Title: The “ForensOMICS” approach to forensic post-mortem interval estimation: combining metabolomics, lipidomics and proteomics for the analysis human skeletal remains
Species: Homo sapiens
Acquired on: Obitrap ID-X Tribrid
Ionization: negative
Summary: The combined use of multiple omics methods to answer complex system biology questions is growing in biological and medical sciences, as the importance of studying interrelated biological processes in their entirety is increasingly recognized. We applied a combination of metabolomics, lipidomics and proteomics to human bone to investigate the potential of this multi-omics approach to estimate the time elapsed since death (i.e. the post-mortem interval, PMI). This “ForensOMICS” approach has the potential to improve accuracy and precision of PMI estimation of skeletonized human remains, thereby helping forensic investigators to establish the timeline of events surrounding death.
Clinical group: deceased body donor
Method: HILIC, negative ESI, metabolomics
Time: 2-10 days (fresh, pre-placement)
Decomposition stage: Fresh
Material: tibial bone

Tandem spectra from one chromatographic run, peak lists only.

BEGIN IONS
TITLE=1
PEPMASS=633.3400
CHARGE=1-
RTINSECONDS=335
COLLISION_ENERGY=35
80.9682 811
88.9070 883
93.1198 995
108.1356 927
195.1401 823
214.1461 773
230.0626 866
298.1639 987
462.1295 972
462.5027 999
558.2751 898
END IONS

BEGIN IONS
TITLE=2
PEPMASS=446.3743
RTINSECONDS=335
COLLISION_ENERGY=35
82.0419 32
112.9848 117
163.0753 138
210.0417 30
305.2261 33
446.3746 999
END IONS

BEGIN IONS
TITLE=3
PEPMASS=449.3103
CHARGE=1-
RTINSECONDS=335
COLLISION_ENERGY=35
83.8998 734
102.1014 673
185.9107 701
193.9556 710
201.8769 710
368.4251 999
END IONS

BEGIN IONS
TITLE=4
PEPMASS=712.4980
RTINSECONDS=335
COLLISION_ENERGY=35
149.8151 795
170.1283 842
225.1176 804
278.9419 723
297.2606 883
300.9156 827
352.1532 999
365.7484 837
404.1430 795
END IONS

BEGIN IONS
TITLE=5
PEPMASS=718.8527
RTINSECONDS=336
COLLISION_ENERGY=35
114.9590 417
118.9561 423
122.8378 482
132.9570 500
172.8712 471
173.1376 446
174.9080 434
174.9558 999
204.2558 426
242.9439 827
248.2682 501
389.7168 567
463.1254 577
494.0615 565
591.3343 474
644.8017 564
672.3612 744
END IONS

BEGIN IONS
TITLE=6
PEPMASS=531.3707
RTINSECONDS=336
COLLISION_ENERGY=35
83.9134 794
196.8996 841
210.0452 809
254.7564 822
268.2157 778
288.2717 780
337.0016 816
341.0294 770
402.7877 999
421.2726 871
493.3695 895
END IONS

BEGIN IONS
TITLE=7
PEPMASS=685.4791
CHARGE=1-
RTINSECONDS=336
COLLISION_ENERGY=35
112.9847 673
178.0145 511
209.1504 470
287.8330 548
297.9871 555
506.3194 688
507.3188 999
552.8920 589
567.4487 632
600.6954 572
639.4074 604
642.7311 622
END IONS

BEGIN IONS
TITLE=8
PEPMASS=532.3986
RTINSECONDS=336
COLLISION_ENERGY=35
76.9108 190
98.8578 178
129.9277 185
191.9453 345
199.1032 184
259.9308 220
259.9696 279
405.2375 238
486.3936 999
END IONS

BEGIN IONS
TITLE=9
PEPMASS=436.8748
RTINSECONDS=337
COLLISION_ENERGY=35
69.9842 114
77.9564 126
99.6542 112
104.8427 132
116.3931 116
127.3550 109
163.6886 115
164.9262 367
173.4002 335
173.4093 999
249.6132 116
END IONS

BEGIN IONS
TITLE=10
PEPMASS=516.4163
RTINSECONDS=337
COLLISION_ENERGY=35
86.6947 95
107.2389 135
122.4339 101
122.4389 141
150.7365 120
173.4078 999
276.5162 101
359.2333 104
438.0979 119
480.6171 127
END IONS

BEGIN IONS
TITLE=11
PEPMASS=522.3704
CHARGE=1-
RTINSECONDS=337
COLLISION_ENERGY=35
78.0425 690
83.0312 742
94.8751 753
104.0169 738
112.9849 999
156.1667 684
197.9214 860
201.0286 878
201.0407 684
230.1598 706
END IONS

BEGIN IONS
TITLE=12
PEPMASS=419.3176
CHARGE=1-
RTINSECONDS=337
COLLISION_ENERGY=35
85.9656 220
89.0238 999
104.9728 251
148.9561 301
162.8308 230
229.8098 228
237.9762 181
266.0286 180
279.1313 212
357.2822 461
375.2730 241
END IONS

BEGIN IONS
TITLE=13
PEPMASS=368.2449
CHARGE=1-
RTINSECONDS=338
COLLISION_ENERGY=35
65.9114 146
86.0307 148
90.1079 149
104.9849 147
199.0446 206
224.0762 596
252.1240 166
296.0966 713
324.0919 999
END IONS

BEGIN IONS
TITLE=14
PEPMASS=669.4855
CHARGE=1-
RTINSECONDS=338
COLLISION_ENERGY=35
129.9071 807
132.9263 761
371.1349 912
509.3284 886
521.4634 999
END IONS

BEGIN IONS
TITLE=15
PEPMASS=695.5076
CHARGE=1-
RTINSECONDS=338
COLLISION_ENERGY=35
104.8908 843
104.9004 799
104.9055 905
176.1969 999
183.0332 742
566.1781 907
END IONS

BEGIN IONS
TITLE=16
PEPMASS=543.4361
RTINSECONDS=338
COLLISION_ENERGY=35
122.1172 636
159.0811 623
211.0632 999
215.9859 719
543.4402 812
END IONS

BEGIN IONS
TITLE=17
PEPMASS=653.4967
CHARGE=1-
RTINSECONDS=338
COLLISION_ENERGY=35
104.9169 703
152.8977 802
255.9036 713
461.5039 999
541.1361 842
632.1002 827
END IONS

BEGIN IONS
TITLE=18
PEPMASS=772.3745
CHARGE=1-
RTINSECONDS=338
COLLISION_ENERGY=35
91.0060 138
100.9329 535
104.0446 133
106.9443 138
110.1223 175
115.9200 315
126.0450 156
133.0804 186
138.9583 212
158.9744 296
195.9880 234
216.1180 263
375.2399 246
462.2849 998
550.9768 293
594.3807 999
668.2205 253
712.5435 238
726.4757 758
END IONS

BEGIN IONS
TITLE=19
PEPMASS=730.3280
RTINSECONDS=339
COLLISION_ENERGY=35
100.9335 211
108.0115 120
115.9205 139
158.9757 262
231.8807 116
329.9351 127
333.2000 115
351.2049 122
375.2395 190
462.2879 728
552.3383 656
594.3848 362
647.5126 158
684.4362 999
END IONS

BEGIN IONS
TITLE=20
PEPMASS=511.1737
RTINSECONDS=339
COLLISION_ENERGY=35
102.9562 621
112.0686 177
112.9850 196
173.9409 163
225.9989 182
234.0170 181
238.9307 355
268.3144 182
306.9171 269
310.9917 208
326.8430 174
330.9009 186
333.0723 999
453.4529 220
465.1678 642
END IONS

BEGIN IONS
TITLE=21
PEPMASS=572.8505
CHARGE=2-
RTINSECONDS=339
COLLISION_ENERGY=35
109.9913 70
114.4832 61
161.4688 86
164.9260 149
173.4048 999
174.9554 135
184.7350 78
249.2689 103
286.3077 99
325.6123 98
526.3359 284
533.8795 110
END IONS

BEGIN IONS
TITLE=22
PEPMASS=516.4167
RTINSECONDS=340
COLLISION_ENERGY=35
77.9612 784
86.0250 883
155.9388 937
169.1893 999
END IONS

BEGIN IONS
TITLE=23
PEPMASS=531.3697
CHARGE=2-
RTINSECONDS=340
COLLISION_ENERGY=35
104.9768 93
106.2238 80
107.1366 66
110.1301 66
113.5956 73
115.1935 69
115.2673 88
122.4365 73
122.4433 106
123.8607 90
144.7538 82
147.0849 90
149.2483 104
152.1596 95
160.8954 98
173.4075 999
175.8541 92
183.1546 113
203.1302 90
208.4410 106
650.2911 121
END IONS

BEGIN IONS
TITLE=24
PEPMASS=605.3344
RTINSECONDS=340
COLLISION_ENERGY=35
100.9329 999
115.9199 705
116.9277 204
117.0926 201
158.9745 939
293.8393 224
423.4485 211
END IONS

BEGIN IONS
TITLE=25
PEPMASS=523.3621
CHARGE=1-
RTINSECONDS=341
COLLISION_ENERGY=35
75.0854 441
111.8640 528
112.9851 999
132.0710 560
140.9977 437
155.1492 439
164.8173 430
178.0047 582
337.9401 496
430.7083 520
469.2108 550
END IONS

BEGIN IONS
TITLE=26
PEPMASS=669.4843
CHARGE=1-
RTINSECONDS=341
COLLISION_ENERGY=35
86.0698 925
94.8734 872
206.9914 774
263.1166 980
271.8937 930
283.0003 801
396.9424 999
END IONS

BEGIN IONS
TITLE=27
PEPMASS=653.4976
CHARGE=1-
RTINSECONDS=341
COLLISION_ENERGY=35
108.3632 233
173.4009 452
173.4105 999
196.4864 212
248.9713 217
267.5398 270
571.0915 261
END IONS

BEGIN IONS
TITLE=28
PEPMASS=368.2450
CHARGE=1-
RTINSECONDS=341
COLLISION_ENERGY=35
104.9737 200
156.9978 213
199.0442 312
224.0763 510
234.1535 170
268.0651 302
296.0971 785
324.0919 999
END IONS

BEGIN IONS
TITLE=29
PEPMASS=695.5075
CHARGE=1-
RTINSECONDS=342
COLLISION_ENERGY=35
100.9844 784
106.8643 819
168.8287 890
220.1686 999
258.9937 928
273.0607 821
283.0175 859
310.2788 943
344.8642 874
364.9398 892
523.9138 812
687.1215 899
END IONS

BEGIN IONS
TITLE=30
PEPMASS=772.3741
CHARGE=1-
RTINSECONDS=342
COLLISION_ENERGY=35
94.1031 119
100.9329 359
108.8652 185
112.8661 192
115.9199 202
119.9980 176
135.0300 184
158.9745 635
184.0333 226
221.7748 252
257.9621 311
462.2858 573
594.3796 999
726.4773 379
END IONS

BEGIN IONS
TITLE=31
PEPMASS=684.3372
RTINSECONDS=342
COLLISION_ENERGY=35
104.0533 241
112.9848 720
174.9760 225
254.3202 240
254.7719 246
286.3520 271
377.0544 235
476.8994 247
505.3189 349
506.3201 999
552.8907 245
638.4164 635
END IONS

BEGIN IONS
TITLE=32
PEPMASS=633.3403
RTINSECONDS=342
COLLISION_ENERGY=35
162.0002 859
210.1153 962
226.1431 984
227.8547 883
371.1188 999
498.5995 966
614.0005 974
END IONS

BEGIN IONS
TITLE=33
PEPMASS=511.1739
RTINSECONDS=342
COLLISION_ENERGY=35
102.9561 488
112.9850 314
238.9307 357
285.0284 169
287.3004 187
306.9173 285
333.0720 999
338.7124 178
343.7188 175
380.0156 186
435.1793 189
465.1681 651
END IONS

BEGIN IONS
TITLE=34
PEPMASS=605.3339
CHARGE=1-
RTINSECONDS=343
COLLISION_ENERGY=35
100.9329 999
112.0054 568
129.9746 710
158.9747 606
344.2158 617
382.6873 640
435.8284 705
499.0375 563
END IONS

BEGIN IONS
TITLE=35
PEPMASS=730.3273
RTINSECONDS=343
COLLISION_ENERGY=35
115.9208 151
119.8343 128
121.9138 122
126.1650 116
158.9688 122
158.9753 277
240.9300 111
253.0899 117
301.2928 138
375.2412 142
398.4851 135
402.3435 131
462.2883 999
529.0858 150
552.3383 869
563.3179 127
594.3860 461
623.1682 123
684.4356 935
END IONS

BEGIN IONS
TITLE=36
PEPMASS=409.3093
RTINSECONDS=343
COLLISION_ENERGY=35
78.0663 53
82.0042 53
104.9752 51
155.1431 49
264.3013 50
409.3095 999
END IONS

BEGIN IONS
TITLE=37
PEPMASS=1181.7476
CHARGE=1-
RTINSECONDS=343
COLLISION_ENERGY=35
110.9354 555
173.9242 774
182.0571 776
227.9149 676
371.4171 846
415.3321 817
1087.5870 999
END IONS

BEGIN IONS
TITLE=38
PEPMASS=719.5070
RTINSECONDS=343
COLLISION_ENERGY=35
174.9560 999
189.1858 544
242.9438 614
307.2758 582
510.5205 678
END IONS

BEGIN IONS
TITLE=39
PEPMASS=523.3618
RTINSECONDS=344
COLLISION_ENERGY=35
77.8733 670
112.9848 880
173.1638 668
245.7647 721
265.1430 770
281.0315 877
469.2053 999
END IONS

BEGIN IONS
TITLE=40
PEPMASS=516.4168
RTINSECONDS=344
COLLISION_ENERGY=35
79.9685 617
97.0291 629
174.9550 999
329.1942 637
414.3674 568
416.0403 726
END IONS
